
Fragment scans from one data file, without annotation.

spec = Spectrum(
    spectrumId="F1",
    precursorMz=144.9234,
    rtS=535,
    peak_mz=[116.929, 115.921],
    I=[3, 100]
)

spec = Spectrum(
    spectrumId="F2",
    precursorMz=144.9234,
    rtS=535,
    peak_mz=[116.929, 115.921],
    I=[4, 100]
)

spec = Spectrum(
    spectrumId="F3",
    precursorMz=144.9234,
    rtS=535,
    peak_mz=[116.929, 115.921],
    I=[4, 100]
)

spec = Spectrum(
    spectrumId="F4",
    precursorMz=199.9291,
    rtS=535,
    peak_mz=[199.929, 182.926, 167.939, 164.836, 162.839, 115.921, 99.926],
    I=[9, 6, 3, 6, 6, 100, 7]
)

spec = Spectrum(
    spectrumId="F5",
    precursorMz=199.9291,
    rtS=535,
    peak_mz=[199.929, 182.927, 167.940, 164.836, 162.839, 115.921, 99.926, 61.988],
    I=[9, 6, 4, 16, 17, 100, 6, 14]
)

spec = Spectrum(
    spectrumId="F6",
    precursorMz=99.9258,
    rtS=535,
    peak_mz=[99.926, 97.931],
    I=[100, 4]
)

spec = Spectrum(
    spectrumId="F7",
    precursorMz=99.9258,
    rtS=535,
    peak_mz=[99.926],
    I=[100]
)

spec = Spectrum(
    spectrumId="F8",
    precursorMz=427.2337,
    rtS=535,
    peak_mz=[427.234],
    I=[100]
)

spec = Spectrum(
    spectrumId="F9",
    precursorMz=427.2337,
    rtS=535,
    peak_mz=[427.234, 412.210, 342.980, 177.903, 176.895, 174.952, 173.945, 115.921],
    I=[100, 3, 10, 5, 4, 6, 4, 6]
)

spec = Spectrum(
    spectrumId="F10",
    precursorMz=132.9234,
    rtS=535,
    peak_mz=[132.923, 115.921],
    I=[10, 100]
)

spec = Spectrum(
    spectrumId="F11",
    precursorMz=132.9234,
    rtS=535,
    peak_mz=[132.923, 115.921],
    I=[10, 100]
)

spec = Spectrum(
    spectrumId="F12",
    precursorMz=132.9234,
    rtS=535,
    peak_mz=[132.923, 115.921],
    I=[9, 100]
)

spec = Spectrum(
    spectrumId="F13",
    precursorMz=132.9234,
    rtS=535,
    peak_mz=[132.924, 115.921],
    I=[9, 100]
)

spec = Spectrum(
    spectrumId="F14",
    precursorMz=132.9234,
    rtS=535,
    peak_mz=[132.923, 115.921],
    I=[10, 100]
)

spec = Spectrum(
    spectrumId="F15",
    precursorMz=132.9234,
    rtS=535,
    peak_mz=[132.924, 115.921],
    I=[10, 100]
)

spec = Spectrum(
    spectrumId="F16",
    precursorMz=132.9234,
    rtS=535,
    peak_mz=[132.923, 115.921],
    I=[10, 100]
)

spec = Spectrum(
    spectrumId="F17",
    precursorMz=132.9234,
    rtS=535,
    peak_mz=[132.924, 115.921],
    I=[9, 100]
)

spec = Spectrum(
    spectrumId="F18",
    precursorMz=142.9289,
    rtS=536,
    peak_mz=[113.926, 92.996],
    I=[100, 21]
)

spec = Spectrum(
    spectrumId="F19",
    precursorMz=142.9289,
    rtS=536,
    peak_mz=[113.926, 92.996],
    I=[100, 28]
)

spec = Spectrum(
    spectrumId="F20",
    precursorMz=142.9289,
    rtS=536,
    peak_mz=[113.926, 92.996],
    I=[100, 39]
)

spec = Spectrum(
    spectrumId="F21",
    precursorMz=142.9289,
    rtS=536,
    peak_mz=[113.926, 92.996],
    I=[100, 32]
)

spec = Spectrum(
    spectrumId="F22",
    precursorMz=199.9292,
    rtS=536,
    peak_mz=[199.929, 182.927, 167.940, 164.836, 162.839, 115.921, 99.926],
    I=[8, 6, 4, 4, 4, 100, 9]
)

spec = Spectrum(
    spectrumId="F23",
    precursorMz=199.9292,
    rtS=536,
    peak_mz=[199.929, 182.927, 164.836, 162.839, 115.921, 99.926, 61.988],
    I=[9, 6, 14, 14, 100, 8, 12]
)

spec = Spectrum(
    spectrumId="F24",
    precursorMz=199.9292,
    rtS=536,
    peak_mz=[183.934, 117.929, 116.928, 116.921, 115.921, 113.926, 99.926],
    I=[13, 5, 42, 12, 100, 5, 17]
)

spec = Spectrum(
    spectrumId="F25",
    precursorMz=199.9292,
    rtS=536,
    peak_mz=[199.929, 182.927, 167.940, 164.836, 162.839, 115.921, 99.926],
    I=[8, 7, 4, 4, 4, 100, 7]
)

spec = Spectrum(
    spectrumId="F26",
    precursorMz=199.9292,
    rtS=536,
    peak_mz=[199.929, 182.927, 167.940, 164.836, 162.839, 115.921, 99.926, 61.988],
    I=[8, 5, 3, 14, 15, 100, 7, 10]
)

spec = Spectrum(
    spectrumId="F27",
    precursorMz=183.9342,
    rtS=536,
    peak_mz=[183.934, 139.945, 116.929, 111.950, 99.926],
    I=[6, 14, 100, 4, 13]
)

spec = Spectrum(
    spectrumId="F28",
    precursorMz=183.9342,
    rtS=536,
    peak_mz=[183.934, 139.945, 116.929, 111.950, 99.926],
    I=[6, 14, 100, 4, 13]
)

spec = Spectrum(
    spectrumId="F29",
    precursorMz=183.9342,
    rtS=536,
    peak_mz=[183.934, 139.945, 116.929, 111.950, 99.926],
    I=[6, 13, 100, 4, 13]
)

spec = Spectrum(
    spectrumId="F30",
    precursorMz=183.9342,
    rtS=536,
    peak_mz=[183.934, 139.945, 116.929, 111.950, 99.926],
    I=[6, 14, 100, 4, 13]
)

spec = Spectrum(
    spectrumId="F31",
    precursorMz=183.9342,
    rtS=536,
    peak_mz=[183.935, 139.945, 116.929, 111.950, 99.926],
    I=[6, 14, 100, 4, 13]
)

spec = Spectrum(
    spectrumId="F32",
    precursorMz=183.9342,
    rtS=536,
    peak_mz=[183.934, 139.945, 116.929, 111.950, 99.926],
    I=[6, 14, 100, 3, 13]
)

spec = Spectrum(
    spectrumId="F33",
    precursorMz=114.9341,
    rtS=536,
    peak_mz=[114.934, 99.926, 97.931],
    I=[100, 14, 18]
)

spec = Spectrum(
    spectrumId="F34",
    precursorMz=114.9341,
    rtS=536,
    peak_mz=[114.934, 99.926, 97.931],
    I=[100, 12, 19]
)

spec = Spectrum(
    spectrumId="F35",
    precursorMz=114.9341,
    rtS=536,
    peak_mz=[114.934, 99.926, 97.931],
    I=[100, 13, 19]
)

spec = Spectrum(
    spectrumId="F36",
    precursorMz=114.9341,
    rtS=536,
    peak_mz=[114.934, 99.926, 97.931],
    I=[100, 15, 18]
)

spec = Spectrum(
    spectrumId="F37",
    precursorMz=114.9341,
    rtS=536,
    peak_mz=[114.934, 99.926, 97.931],
    I=[100, 12, 18]
)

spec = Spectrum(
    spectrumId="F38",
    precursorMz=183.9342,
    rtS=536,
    peak_mz=[183.934, 139.944, 116.929, 111.950, 99.926],
    I=[6, 14, 100, 3, 13]
)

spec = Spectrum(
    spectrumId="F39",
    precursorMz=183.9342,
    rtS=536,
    peak_mz=[183.934, 139.945, 116.929, 111.950, 99.926],
    I=[7, 14, 100, 4, 13]
)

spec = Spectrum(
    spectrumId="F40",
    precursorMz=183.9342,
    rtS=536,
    peak_mz=[183.934, 139.945, 116.929, 111.950, 99.926],
    I=[6, 14, 100, 4, 13]
)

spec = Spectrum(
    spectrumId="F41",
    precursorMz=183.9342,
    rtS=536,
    peak_mz=[183.934, 139.945, 116.929, 111.950, 99.926],
    I=[6, 14, 100, 3, 13]
)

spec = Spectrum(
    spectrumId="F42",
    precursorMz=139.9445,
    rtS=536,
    peak_mz=[139.944, 111.950, 99.926],
    I=[10, 5, 100]
)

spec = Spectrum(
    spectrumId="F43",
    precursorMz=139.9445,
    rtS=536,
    peak_mz=[139.945, 111.950, 99.926],
    I=[12, 4, 100]
)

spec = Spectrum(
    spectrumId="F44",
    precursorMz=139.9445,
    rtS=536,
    peak_mz=[139.945, 111.950, 99.926],
    I=[13, 4, 100]
)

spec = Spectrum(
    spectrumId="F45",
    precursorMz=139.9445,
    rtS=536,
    peak_mz=[139.945, 111.950, 99.926],
    I=[8, 6, 100]
)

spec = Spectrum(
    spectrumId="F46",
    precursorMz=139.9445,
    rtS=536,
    peak_mz=[139.945, 99.926],
    I=[15, 100]
)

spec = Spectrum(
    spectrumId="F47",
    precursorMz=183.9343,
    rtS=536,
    peak_mz=[183.934, 144.924, 117.929, 117.919, 116.928, 116.921, 115.921, 113.926, 100.934, 99.926],
    I=[12, 22, 5, 3, 40, 11, 100, 5, 12, 16]
)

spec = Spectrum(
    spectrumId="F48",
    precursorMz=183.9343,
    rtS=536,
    peak_mz=[183.934, 139.945, 116.929, 111.950, 99.926],
    I=[6, 14, 100, 3, 14]
)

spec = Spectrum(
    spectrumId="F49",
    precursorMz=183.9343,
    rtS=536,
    peak_mz=[183.935, 139.945, 116.929, 111.950, 99.926],
    I=[6, 14, 100, 4, 13]
)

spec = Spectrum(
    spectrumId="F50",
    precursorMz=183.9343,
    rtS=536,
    peak_mz=[183.934, 139.945, 116.929, 111.950, 99.926],
    I=[6, 14, 100, 4, 13]
)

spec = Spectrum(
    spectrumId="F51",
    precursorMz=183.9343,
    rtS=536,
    peak_mz=[183.934, 139.945, 116.929, 111.950, 99.926],
    I=[6, 13, 100, 4, 13]
)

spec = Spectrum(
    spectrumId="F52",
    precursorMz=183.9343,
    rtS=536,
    peak_mz=[183.934, 139.945, 116.929, 111.950, 99.926],
    I=[6, 14, 100, 4, 14]
)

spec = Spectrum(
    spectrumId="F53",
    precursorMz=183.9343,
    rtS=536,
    peak_mz=[183.935, 139.945, 116.929, 111.950, 99.926],
    I=[6, 14, 100, 4, 13]
)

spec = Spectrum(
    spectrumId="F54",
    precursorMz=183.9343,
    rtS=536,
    peak_mz=[183.934, 139.945, 116.929, 111.950, 99.926, 98.949],
    I=[6, 14, 100, 3, 13, 3]
)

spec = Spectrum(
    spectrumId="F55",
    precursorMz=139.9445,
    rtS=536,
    peak_mz=[139.945, 111.950, 99.926],
    I=[10, 6, 100]
)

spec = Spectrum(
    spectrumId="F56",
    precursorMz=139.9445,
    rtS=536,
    peak_mz=[139.945, 111.950, 99.926],
    I=[12, 4, 100]
)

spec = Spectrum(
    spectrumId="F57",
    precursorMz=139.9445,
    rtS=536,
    peak_mz=[139.945, 111.950, 99.926],
    I=[13, 4, 100]
)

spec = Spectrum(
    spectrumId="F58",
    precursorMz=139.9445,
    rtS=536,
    peak_mz=[139.944, 111.950, 99.926],
    I=[8, 6, 100]
)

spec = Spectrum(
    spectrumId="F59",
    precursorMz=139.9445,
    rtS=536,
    peak_mz=[139.944, 111.950, 99.926],
    I=[8, 7, 100]
)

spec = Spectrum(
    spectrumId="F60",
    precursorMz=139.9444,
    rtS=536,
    peak_mz=[139.944],
    I=[100]
)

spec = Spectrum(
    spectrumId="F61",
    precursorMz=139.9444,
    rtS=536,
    peak_mz=[139.945, 111.950, 99.926],
    I=[10, 5, 100]
)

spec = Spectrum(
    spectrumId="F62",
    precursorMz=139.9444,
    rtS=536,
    peak_mz=[139.945, 111.950, 99.926],
    I=[13, 4, 100]
)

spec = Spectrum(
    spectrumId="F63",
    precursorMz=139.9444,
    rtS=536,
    peak_mz=[139.945, 111.950, 99.926],
    I=[13, 4, 100]
)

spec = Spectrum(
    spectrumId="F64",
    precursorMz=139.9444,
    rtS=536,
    peak_mz=[139.945, 111.950, 99.926],
    I=[8, 5, 100]
)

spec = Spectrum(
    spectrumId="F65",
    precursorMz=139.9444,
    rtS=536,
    peak_mz=[139.945, 99.926],
    I=[14, 100]
)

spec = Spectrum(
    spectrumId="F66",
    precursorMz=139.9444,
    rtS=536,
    peak_mz=[139.945, 111.950, 99.926],
    I=[8, 6, 100]
)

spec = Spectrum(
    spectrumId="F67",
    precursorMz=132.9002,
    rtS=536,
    peak_mz=[132.900, 115.921],
    I=[32, 100]
)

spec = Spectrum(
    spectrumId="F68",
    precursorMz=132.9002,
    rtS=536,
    peak_mz=[132.900, 115.921],
    I=[28, 100]
)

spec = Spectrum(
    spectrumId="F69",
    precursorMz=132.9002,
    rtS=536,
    peak_mz=[132.900, 115.921],
    I=[39, 100]
)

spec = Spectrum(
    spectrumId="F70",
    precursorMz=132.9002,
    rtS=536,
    peak_mz=[132.900, 115.921],
    I=[30, 100]
)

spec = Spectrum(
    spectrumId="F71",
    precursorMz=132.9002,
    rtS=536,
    peak_mz=[132.900, 115.921],
    I=[37, 100]
)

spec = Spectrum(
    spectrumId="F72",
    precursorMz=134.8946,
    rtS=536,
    peak_mz=[134.895, 99.926],
    I=[100, 2]
)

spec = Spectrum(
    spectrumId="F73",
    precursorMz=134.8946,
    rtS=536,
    peak_mz=[134.895, 99.926],
    I=[100, 2]
)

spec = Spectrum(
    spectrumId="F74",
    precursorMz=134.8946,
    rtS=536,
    peak_mz=[134.895, 117.918, 99.926],
    I=[100, 1, 2]
)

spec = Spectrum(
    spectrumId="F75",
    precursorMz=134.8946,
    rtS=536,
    peak_mz=[134.895, 99.926],
    I=[100, 2]
)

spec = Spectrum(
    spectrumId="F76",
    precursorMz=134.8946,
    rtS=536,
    peak_mz=[134.895, 99.926],
    I=[100, 2]
)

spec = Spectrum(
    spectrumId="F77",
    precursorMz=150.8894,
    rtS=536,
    peak_mz=[150.890, 118.900, 115.921],
    I=[38, 100, 3]
)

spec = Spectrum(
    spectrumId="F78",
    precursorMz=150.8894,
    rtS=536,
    peak_mz=[150.890, 118.900, 115.921],
    I=[37, 100, 3]
)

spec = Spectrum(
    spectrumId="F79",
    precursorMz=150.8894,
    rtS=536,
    peak_mz=[150.890, 118.900, 115.921],
    I=[37, 100, 3]
)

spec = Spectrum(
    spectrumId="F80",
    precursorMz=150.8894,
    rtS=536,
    peak_mz=[150.890, 118.900],
    I=[36, 100]
)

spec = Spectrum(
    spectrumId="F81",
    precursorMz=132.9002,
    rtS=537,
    peak_mz=[132.900],
    I=[100]
)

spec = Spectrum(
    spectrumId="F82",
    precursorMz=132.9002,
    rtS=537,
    peak_mz=[132.900, 115.921],
    I=[33, 100]
)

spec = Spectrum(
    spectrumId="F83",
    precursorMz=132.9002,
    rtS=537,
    peak_mz=[132.900, 115.921],
    I=[28, 100]
)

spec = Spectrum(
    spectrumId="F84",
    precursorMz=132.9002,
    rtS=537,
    peak_mz=[132.900, 115.921],
    I=[36, 100]
)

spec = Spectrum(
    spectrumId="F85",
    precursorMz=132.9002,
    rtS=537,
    peak_mz=[132.900, 115.921],
    I=[29, 100]
)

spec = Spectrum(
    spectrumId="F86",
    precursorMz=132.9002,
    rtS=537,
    peak_mz=[132.900, 115.921],
    I=[34, 100]
)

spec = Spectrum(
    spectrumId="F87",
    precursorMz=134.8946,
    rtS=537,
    peak_mz=[134.895, 99.926],
    I=[100, 2]
)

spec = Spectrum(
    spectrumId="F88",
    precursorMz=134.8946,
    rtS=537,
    peak_mz=[134.895, 117.918, 99.926],
    I=[100, 1, 2]
)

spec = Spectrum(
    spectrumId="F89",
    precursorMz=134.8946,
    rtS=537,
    peak_mz=[134.895, 99.926],
    I=[100, 2]
)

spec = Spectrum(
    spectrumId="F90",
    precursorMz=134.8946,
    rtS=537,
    peak_mz=[134.895, 117.919, 99.926],
    I=[100, 1, 2]
)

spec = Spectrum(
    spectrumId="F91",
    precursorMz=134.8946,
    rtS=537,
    peak_mz=[134.895, 117.919, 99.926],
    I=[100, 1, 2]
)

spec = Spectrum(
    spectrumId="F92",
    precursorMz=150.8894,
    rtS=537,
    peak_mz=[136.892, 134.895, 117.929, 116.928, 116.921, 115.921, 113.926, 100.934, 99.926],
    I=[9, 26, 5, 39, 11, 100, 5, 12, 15]
)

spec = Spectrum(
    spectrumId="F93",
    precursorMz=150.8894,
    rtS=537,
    peak_mz=[150.890, 118.900],
    I=[37, 100]
)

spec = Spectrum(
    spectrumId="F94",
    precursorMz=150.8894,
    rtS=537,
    peak_mz=[150.890, 118.900],
    I=[37, 100]
)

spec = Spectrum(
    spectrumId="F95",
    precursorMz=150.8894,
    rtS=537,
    peak_mz=[150.890, 118.900],
    I=[37, 100]
)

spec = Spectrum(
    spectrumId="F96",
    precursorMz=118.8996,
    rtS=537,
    peak_mz=[118.900],
    I=[100]
)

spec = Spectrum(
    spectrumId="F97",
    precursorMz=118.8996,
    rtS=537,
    peak_mz=[118.900, 101.924],
    I=[100, 58]
)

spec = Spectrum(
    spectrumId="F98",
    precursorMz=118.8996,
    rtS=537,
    peak_mz=[118.900, 101.924],
    I=[100, 46]
)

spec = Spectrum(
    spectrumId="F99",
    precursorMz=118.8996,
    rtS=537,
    peak_mz=[118.900, 101.924],
    I=[100, 53]
)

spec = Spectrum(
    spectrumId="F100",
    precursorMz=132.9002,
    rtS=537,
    peak_mz=[132.900, 115.921],
    I=[34, 100]
)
